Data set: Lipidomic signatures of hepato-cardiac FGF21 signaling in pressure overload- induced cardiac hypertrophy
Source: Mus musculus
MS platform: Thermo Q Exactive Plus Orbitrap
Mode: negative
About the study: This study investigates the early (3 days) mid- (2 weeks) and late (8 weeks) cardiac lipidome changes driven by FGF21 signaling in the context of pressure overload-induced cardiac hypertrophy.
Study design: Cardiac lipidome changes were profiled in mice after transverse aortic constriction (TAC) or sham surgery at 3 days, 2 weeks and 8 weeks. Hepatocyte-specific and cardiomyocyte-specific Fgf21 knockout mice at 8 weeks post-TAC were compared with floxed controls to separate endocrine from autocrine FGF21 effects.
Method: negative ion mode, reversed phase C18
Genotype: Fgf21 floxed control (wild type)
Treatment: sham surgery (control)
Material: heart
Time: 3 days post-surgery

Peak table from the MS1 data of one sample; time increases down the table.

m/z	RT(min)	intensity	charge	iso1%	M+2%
199.850	14.48	2.3e5	-	-	-
202.939	14.48	1.8e5	-	-	-
283.782	14.48	7.5e4	-	-	-
902.688	14.48	6.6e4	-	-	-
820.615	14.49	2.1e5	-	-	-
198.941	14.49	1.6e5	-	-	-
206.942	14.49	1.1e5	-	-	-
230.988	14.49	7.3e4	-	-	-
389.006	14.51	7.7e4	-	-	-
729.637	14.52	9.4e4	-	-	-
245.004	14.52	6.8e4	-	-	-
758.608	14.53	3.1e5	1	48	-
748.608	14.53	2.0e5	-	-	-
852.649	14.53	1.4e5	-	-	-
810.640	14.53	8.2e4	-	-	-
173.081	14.53	7.5e4	-	-	-
585.019	14.53	6.6e4	-	-	-
215.845	14.55	3.2e5	-	-	-
637.590	14.55	3.1e5	1	37	-
259.901	14.55	2.9e5	-	-	-
814.635	14.55	2.5e5	1	41	-
168.835	14.55	2.4e5	-	-	-
874.692	14.55	2.3e5	1	41	-
202.856	14.55	2.3e5	-	-	-
341.858	14.55	2.2e5	-	-	-
342.856	14.55	2.0e5	-	-	-
192.928	14.55	2.0e5	-	-	-
301.956	14.55	1.9e5	-	-	-
340.941	14.55	1.8e5	-	-	-
171.884	14.55	1.8e5	-	-	-
172.829	14.55	1.7e5	-	-	-
293.176	14.55	1.7e5	-	-	-
219.875	14.55	1.2e5	-	-	-
197.851	14.55	1.1e5	-	-	-
256.907	14.55	9.4e4	-	-	-
195.854	14.55	8.8e4	-	-	-
287.904	14.55	8.6e4	-	-	-
218.875	14.55	8.2e4	-	-	-
719.467	14.55	8.2e4	-	-	-
159.065	14.55	8.1e4	-	-	-
343.854	14.55	7.5e4	-	-	-
307.905	14.55	7.0e4	-	-	-
216.846	14.55	7.0e4	-	-	-
671.467	14.55	6.7e4	-	-	-
289.012	14.55	6.6e4	-	-	-
153.867	14.59	3.1e5	-	-	-
401.881	14.59	2.8e5	1	28	-
277.875	14.59	2.6e5	1	26	37
1035.765	14.59	2.5e5	1	99	-
216.880	14.59	2.2e5	-	-	-
155.864	14.59	2.1e5	-	-	-
221.829	14.59	1.5e5	-	-	-
217.900	14.59	1.4e5	-	-	-
848.677	14.59	1.3e5	1	65	-
581.527	14.59	1.3e5	-	-	-
167.833	14.59	1.2e5	-	-	-
340.860	14.59	1.1e5	-	-	-
220.832	14.59	1.1e5	-	-	-
242.176	14.59	8.7e4	-	-	-
189.860	14.59	8.3e4	-	-	-
747.499	14.59	8.2e4	-	-	-
243.914	14.59	6.7e4	-	-	-
209.822	14.59	6.5e4	-	-	-
786.640	14.63	1.4e5	1	62	-
415.002	14.64	7.0e4	-	-	-
795.481	14.66	1.1e5	2	94	-
212.997	14.66	6.7e4	-	-	-
763.605	14.69	2.9e5	1	65	14
1004.771	14.69	1.0e5	1	61	-
245.004	14.69	6.7e4	-	-	-
887.724	14.70	2.8e5	1	59	18
682.637	14.73	2.1e5	1	52	-
890.688	14.73	2.0e5	1	61	-
916.704	14.73	1.8e5	1	65	-
222.884	14.74	2.6e5	-	-	-
720.652	14.77	2.2e5	1	43	-
652.626	14.77	1.8e5	-	-	-
1467.935	14.77	1.7e5	1	103	-
698.614	14.77	1.3e5	-	-	-
212.997	14.77	8.2e4	-	-	-
473.283	14.78	1.4e5	1	44	-
1444.939	14.78	1.3e5	-	-	-
726.663	14.78	9.6e4	1	53	-
527.035	14.78	6.5e4	-	-	-
806.619	14.79	6.6e4	-	-	-
1012.776	14.81	3.0e5	1	66	30
746.472	14.81	1.8e5	2	137	-
762.624	14.81	1.4e5	1	54	-
687.608	14.81	1.2e5	-	-	-
748.587	14.81	7.4e4	-	-	-
648.633	14.82	2.6e5	-	-	-
1096.800	14.82	1.8e5	-	-	-
1038.791	14.82	1.4e5	1	67	23
985.749	14.82	1.4e5	1	61	-
678.641	14.82	1.0e5	-	-	-
747.631	14.82	9.0e4	1	57	-
1028.771	14.83	1.2e5	1	60	-
297.153	14.83	1.0e5	-	-	-
1367.903	14.83	8.0e4	1	87	43
682.637	14.85	1.8e5	1	45	-
